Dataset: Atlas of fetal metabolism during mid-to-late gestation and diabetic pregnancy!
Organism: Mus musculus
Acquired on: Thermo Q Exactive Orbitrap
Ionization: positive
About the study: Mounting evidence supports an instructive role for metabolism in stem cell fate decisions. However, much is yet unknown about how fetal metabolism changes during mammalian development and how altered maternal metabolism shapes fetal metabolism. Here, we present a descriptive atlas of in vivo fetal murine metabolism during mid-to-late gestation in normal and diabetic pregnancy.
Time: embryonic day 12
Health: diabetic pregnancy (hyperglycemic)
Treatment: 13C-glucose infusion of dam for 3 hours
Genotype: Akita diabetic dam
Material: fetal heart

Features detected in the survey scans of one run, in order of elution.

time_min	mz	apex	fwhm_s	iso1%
22.96	198.185	1.9e4	20	-
22.96	241.085	1.9e4	17	-
22.96	177.127	1.8e4	20	-
22.96	616.175	1.8e4	30	44
22.96	335.157	1.7e4	30	-
22.96	174.149	1.6e4	27	-
22.96	166.086	1.5e4	27	-
22.96	163.075	1.5e4	30	-
22.96	156.138	1.4e4	27	-
22.96	91.054	1.4e4	30	-
22.96	234.185	1.4e4	20	-
22.96	146.117	1.3e4	30	-
22.96	208.169	1.1e4	13	-
22.96	179.106	9.2e3	37	-
22.96	119.086	8.9e3	45	-
22.96	209.153	8.5e3	14	-
22.96	135.117	8.5e3	31	-
22.96	170.154	8.4e3	20	-
23.02	249.195	9.8e4	20	14
23.02	181.133	6.7e4	20	-
23.02	236.073	6.4e4	30	-
23.02	151.086	3.5e4	27	-
23.02	190.957	3.1e4	27	-
23.02	210.185	2.7e4	20	-
23.02	180.101	2.4e4	27	-
23.02	284.294	2.1e4	27	-
23.02	165.102	2.1e4	20	-
23.02	230.117	1.6e4	24	-
23.02	226.122	1.5e4	17	-
23.02	162.091	1.5e4	24	-
23.02	194.154	1.5e4	27	-
23.02	433.356	1.4e4	24	-
23.02	154.122	1.3e4	17	-
23.02	223.169	9.4e3	17	-
23.02	155.117	7.4e3	52	-
23.07	220.133	1.0e5	20	16
23.07	169.133	7.3e4	27	-
23.07	212.010	3.0e4	24	-
23.07	188.957	2.8e4	24	-
23.07	181.169	1.9e4	17	-
23.07	236.200	1.5e4	14	-
23.07	261.195	1.1e4	14	-
23.07	250.191	9.2e3	17	-
23.07	179.117	9.0e3	24	-
23.07	150.091	8.3e3	31	-
23.07	164.107	7.4e3	17	-
23.07	204.138	6.9e3	17	-
23.13	274.273	1.5e5	17	18
23.13	202.122	8.4e4	17	-
23.13	158.096	4.5e4	21	-
23.13	226.159	2.1e4	14	-
23.13	195.185	1.7e4	14	-
23.13	614.570	1.2e4	32	-
23.13	341.351	5.6e3	14	-
23.18	218.211	6.7e4	21	-
23.18	122.060	4.6e4	28	-
23.18	144.080	2.3e4	21	-
23.18	195.113	1.6e4	31	-
23.18	198.091	9.7e3	14	-
23.18	285.289	6.9e3	17	-
23.24	184.073	4.9e3	65	-
23.30	184.169	1.9e4	38	-
23.30	138.066	1.6e4	52	-
23.30	198.055	1.1e4	21	-
23.30	180.080	7.9e3	14	-
23.30	254.063	4.4e3	36	-
23.30	137.071	4.2e3	29	-
23.36	147.055	6.5e3	25	-
23.36	188.948	5.8e3	123	-
23.36	230.210	4.5e3	22	-
23.36	138.055	4.1e3	108	-
23.42	208.934	1.9e4	136	-
23.42	136.112	1.1e4	42	-
23.42	210.930	7.4e3	126	-
23.42	171.088	7.1e3	21	-
23.42	198.008	5.1e3	101	-
23.42	224.907	4.9e3	97	-
23.48	373.023	5.9e3	162	-
23.48	342.169	3.5e3	40	-
23.54	212.115	1.3e4	40	-
23.54	270.314	7.6e3	47	-
23.54	298.346	6.3e3	47	-
23.54	151.032	5.7e3	22	-
23.66	528.497	3.2e3	25	-
23.73	180.981	1.5e4	154	-
23.73	181.997	7.3e3	122	-
23.73	281.266	5.0e3	126	-
23.78	242.283	2.6e4	47	-
23.78	214.252	1.9e4	68	-
23.78	186.952	1.6e4	139	-
23.78	371.028	1.3e4	179	-
23.78	169.002	1.0e4	151	-
23.78	219.149	7.9e3	61	-
23.78	212.024	6.2e3	119	-
23.78	209.012	5.5e3	83	-
23.78	322.036	5.3e3	105	-
23.78	199.132	3.9e3	47	-
23.78	139.988	3.2e3	29	-
23.84	178.986	4.0e4	151	-
23.84	214.983	2.0e4	137	-
23.84	207.017	1.3e4	151	-
23.84	216.979	8.0e3	116	-
23.84	366.073	5.4e3	130	-
23.84	170.997	4.7e3	76	-
23.84	196.995	4.7e3	87	-
23.84	296.257	3.8e3	108	-
23.84	231.158	3.5e3	21	-
23.84	240.135	3.5e3	51	-
23.84	268.153	3.2e3	32	-
23.90	193.001	9.2e4	134	7
23.90	210.028	1.3e4	154	-
23.90	202.963	1.0e4	126	-
23.90	223.168	4.1e3	43	-
23.90	452.393	3.5e3	25	-
23.96	200.968	2.4e4	158	-
23.96	196.012	1.3e4	143	-
23.96	181.014	4.2e3	72	-
23.96	260.148	3.8e3	29	-
23.96	209.153	3.7e3	47	-
24.02	171.120	5.8e3	40	-
24.02	243.195	4.2e3	161	-
24.02	157.133	3.5e3	29	-
24.08	183.017	3.8e3	80	-
24.14	298.273	4.5e3	238	-
24.20	244.263	5.0e3	47	-
24.20	173.128	3.6e3	22	-
24.26	306.299	3.1e3	29	-
24.33	230.130	4.5e3	29	-
24.38	215.157	3.5e3	36	-
24.38	528.497	3.2e3	22	-
24.44	212.128	2.8e4	18	-
24.44	194.154	9.2e3	54	-
24.44	219.195	5.0e3	130	-
24.44	193.143	4.8e3	76	-
24.44	254.149	4.2e3	87	-
24.44	294.132	4.2e3	72	-
24.44	324.143	3.9e3	36	-
24.44	361.211	3.8e3	119	-
24.44	393.284	3.6e3	22	-
24.51	273.143	3.4e3	40	-
24.57	199.096	4.0e3	33	-
24.69	212.174	1.5e4	76	-
24.69	188.091	4.1e3	84	-
24.69	195.113	3.9e3	29	-
24.75	269.210	3.9e3	51	-
24.81	171.104	5.5e3	157	-
24.81	323.169	4.7e3	122	-
24.81	278.083	3.5e3	18	-
24.81	215.138	3.5e3	36	-
24.81	364.341	3.5e3	36	-
24.87	161.117	3.9e3	40	-
24.87	137.096	3.8e3	69	-
24.93	209.153	4.8e3	141	-
24.99	247.226	5.0e3	112	-
24.99	223.168	4.7e3	72	-
25.05	192.138	3.9e3	36	-
25.11	239.128	5.9e3	140	-
25.11	251.127	4.7e3	228	-
25.11	225.184	4.3e3	112	-
25.11	241.179	3.8e3	40	-
25.17	468.387	4.2e3	43	-
25.23	316.068	4.6e3	122	-
25.23	201.148	4.4e3	133	-
25.29	341.217	5.8e3	152	-
25.29	226.122	5.0e3	32	-
25.29	342.169	4.5e3	134	-
25.29	205.143	4.5e3	79	-
25.29	229.179	3.6e3	29	-
25.35	230.247	5.2e4	39	16
25.35	212.071	8.3e3	82	-
25.41	324.143	4.3e3	36	-
25.41	332.330	4.1e3	28	-
25.47	139.075	4.9e3	165	-
25.47	140.070	4.7e3	53	-
25.47	241.216	4.2e3	36	-
25.47	127.075	4.0e3	72	-
25.47	138.055	3.9e3	88	-
25.52	171.120	7.4e3	57	-
25.52	434.037	7.1e3	231	-
25.52	416.027	5.7e3	193	-
25.52	319.165	5.2e3	157	-
25.52	410.183	4.6e3	98	-
25.52	268.153	4.5e3	93	-
25.52	167.081	4.4e3	25	-
25.52	380.335	4.0e3	36	-
25.52	240.135	3.9e3	32	-
25.58	212.062	4.0e4	53	-
25.58	304.299	1.7e4	49	23
25.58	171.105	7.3e3	133	-
25.58	171.105	7.2e3	167	-
25.58	128.070	4.5e3	57	-
25.58	254.149	4.3e3	46	-
25.58	241.144	4.3e3	104	-
25.58	138.091	4.2e3	43	-
25.58	299.159	4.1e3	72	-
25.58	224.128	4.1e3	42	-
25.58	190.116	3.9e3	100	-
25.58	215.102	3.9e3	39	-
25.58	327.169	3.8e3	25	-
25.64	331.185	4.5e3	28	-
